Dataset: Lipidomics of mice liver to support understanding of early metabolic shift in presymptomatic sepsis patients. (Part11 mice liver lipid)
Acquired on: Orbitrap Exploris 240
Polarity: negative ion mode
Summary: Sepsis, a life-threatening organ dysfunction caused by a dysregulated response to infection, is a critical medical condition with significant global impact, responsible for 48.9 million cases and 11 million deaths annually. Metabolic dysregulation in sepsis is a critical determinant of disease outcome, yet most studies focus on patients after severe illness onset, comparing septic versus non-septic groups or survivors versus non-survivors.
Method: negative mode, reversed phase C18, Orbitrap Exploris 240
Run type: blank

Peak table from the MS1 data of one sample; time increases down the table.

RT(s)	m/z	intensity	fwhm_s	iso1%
421	619.787	3.2e4	36	-
421	246.965	3.2e4	39	-
422	557.816	3.6e4	70	-
422	208.937	3.2e4	5	-
423	436.816	3.0e4	34	-
424	310.905	3.3e4	11	-
424	324.942	2.6e4	8	-
424	836.778	3.4e4	63	-
424	452.863	2.8e4	8	-
424	852.752	2.7e4	7	-
424	752.814	2.5e4	7	-
426	458.861	4.0e4	27	-
426	310.859	2.6e4	34	-
427	702.809	3.8e4	54	-
428	227.894	3.9e4	17	-
428	418.071	3.0e4	13	-
428	501.859	2.9e4	14	-
428	429.877	2.8e4	14	-
428	231.871	2.7e4	6	-
428	381.858	2.7e4	5	-
428	616.839	3.6e4	19	-
428	530.867	3.0e4	15	-
428	784.765	3.0e4	5	-
428	201.822	2.6e4	18	-
430	780.760	3.6e4	26	-
430	311.875	2.6e4	5	-
430	348.928	2.6e4	11	-
430	243.955	2.5e4	16	-
431	718.783	4.4e4	11	-
431	656.808	3.2e4	16	-
432	201.802	4.5e4	9	-
432	205.988	4.4e4	7	-
432	482.810	4.0e4	5	-
432	299.919	3.9e4	8	-
432	441.892	3.7e4	76	-
432	503.140	3.2e4	31	-
432	222.811	3.2e4	6	-
432	588.820	2.9e4	17	-
432	307.936	2.7e4	8	-
432	326.904	2.6e4	35	-
